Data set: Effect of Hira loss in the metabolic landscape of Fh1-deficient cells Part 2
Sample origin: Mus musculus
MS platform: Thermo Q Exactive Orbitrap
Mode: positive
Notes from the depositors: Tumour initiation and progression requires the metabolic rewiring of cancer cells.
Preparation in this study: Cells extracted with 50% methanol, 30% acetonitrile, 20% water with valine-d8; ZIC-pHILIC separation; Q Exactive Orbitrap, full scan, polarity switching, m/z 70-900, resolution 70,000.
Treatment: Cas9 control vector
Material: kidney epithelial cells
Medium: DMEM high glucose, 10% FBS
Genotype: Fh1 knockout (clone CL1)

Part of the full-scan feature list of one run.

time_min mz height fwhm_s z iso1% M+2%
3.76 427.154 1.4e5 18 - - -
3.76 384.176 1.3e5 15 - - -
3.76 332.331 1.2e5 9 - - -
3.79 130.050 9.4e5 34 - - -
3.79 339.621 4.7e5 24 - - -
3.79 212.179 1.3e5 39 - - -
3.79 470.239 1.3e5 18 - - -
3.79 172.133 1.2e5 39 - - -
3.79 186.076 1.2e5 13 - - -
3.79 550.708 1.2e5 11 - - -
3.81 656.252 4.3e5 29 1 34 -
3.81 193.134 2.2e5 34 - - -
3.81 137.081 1.9e5 8 - - -
3.81 212.078 1.2e5 38 - - -
3.81 298.114 1.1e5 13 - - -
3.83 212.081 1.9e5 43 - - -
3.85 191.085 8.8e5 14 1 9 -
3.85 216.066 2.5e5 18 - - -
3.85 139.098 1.2e5 11 - - -
3.85 384.221 1.1e5 33 - - -
3.87 111.067 2.5e5 30 - - -
3.87 392.287 1.2e5 29 - - -
3.87 112.087 1.2e5 35 - - -
3.87 227.139 1.1e5 19 - - -
3.89 262.165 7.3e5 19 1 14 -
3.89 315.158 3.7e5 23 - - -
3.89 212.063 1.3e5 13 - - -
3.89 212.125 1.2e5 11 - - -
3.89 170.081 1.2e5 29 - - -
3.91 365.207 2.2e5 27 - - -
3.91 157.170 2.2e5 27 - - -
3.91 136.112 1.5e5 27 - - -
3.91 537.165 1.2e5 27 1 49 -
3.91 177.069 1.2e5 10 - - -
3.91 164.092 1.1e5 14 - - -
3.91 190.050 1.1e5 19 - - -
3.93 342.202 2.5e5 18 - - -
3.93 158.081 2.5e5 28 - - -
3.95 88.076 5.3e5 11 - - -
3.95 257.149 3.5e5 32 - - -
3.95 137.046 2.0e5 10 - - -
3.98 144.102 4.6e5 19 - - -
3.98 401.247 1.7e5 23 - - -
3.98 246.124 1.7e5 13 - - -
3.98 221.092 1.4e5 15 - - -
3.98 162.022 1.2e5 18 - - -
3.98 215.023 1.1e5 27 - - -
4.00 228.098 9.8e5 16 1 10 -
4.00 112.051 7.2e5 6 - - -
4.00 174.992 2.0e5 83 - - -
4.00 240.170 1.1e5 29 - - -
4.02 329.159 1.1e5 15 - - -
4.04 76.076 2.1e5 14 - - -
4.04 167.163 1.7e5 14 - - -
4.04 306.181 1.3e5 30 - - -
4.06 159.113 6.2e5 16 - - -
4.06 128.071 1.1e5 25 - - -
4.08 172.097 1.4e5 25 - - -
4.08 479.268 1.1e5 10 - - -
4.08 439.185 1.1e5 15 - - -
4.10 114.091 1.1e6 79 - - -
4.10 112.051 9.4e5 11 - - -
4.10 88.076 6.5e5 11 - - -
4.10 444.270 3.2e5 35 - - -
4.10 126.091 1.5e5 15 - - -
4.10 108.081 1.1e5 18 - - -
4.12 179.048 2.9e5 20 - - -
4.12 422.184 2.3e5 38 - - -
4.12 198.087 2.0e5 23 - - -
4.14 228.123 6.6e5 65 - - -
4.14 132.117 5.0e5 7 - - -
4.14 161.092 4.1e5 16 - - -
4.14 319.054 3.1e5 21 - - -
4.14 530.142 2.8e5 20 - - -
4.14 462.096 1.8e5 15 - - -
4.14 322.161 1.7e5 5 - - -
4.14 565.123 1.4e5 9 - - -
4.14 186.113 1.2e5 6 - - -
4.14 361.222 1.1e5 20 - - -
4.16 95.060 2.5e5 30 - - -
4.16 86.093 2.4e5 5 - - -
4.16 132.227 1.4e5 19 - - -
4.16 86.074 1.4e5 19 - - -
4.16 438.179 1.1e5 5 - - -
4.18 350.192 6.0e5 19 - - -
4.18 154.086 1.6e5 18 - - -
4.18 318.154 1.4e5 9 - - -
4.18 107.070 1.4e5 38 - - -
4.20 129.102 4.4e5 14 - - -
4.20 346.031 1.8e5 33 - - -
4.23 458.102 4.6e5 49 - - -
4.23 478.265 3.7e5 50 - - -
4.23 354.036 2.0e5 17 - - -
4.23 424.186 1.8e5 9 - - -
4.23 212.181 1.5e5 12 - - -
4.23 142.123 1.3e5 18 - - -
4.25 132.061 8.3e5 18 - - -
4.25 452.167 5.3e5 16 - - -
4.25 132.088 5.0e5 10 - - -
4.25 202.071 3.3e5 19 - - -
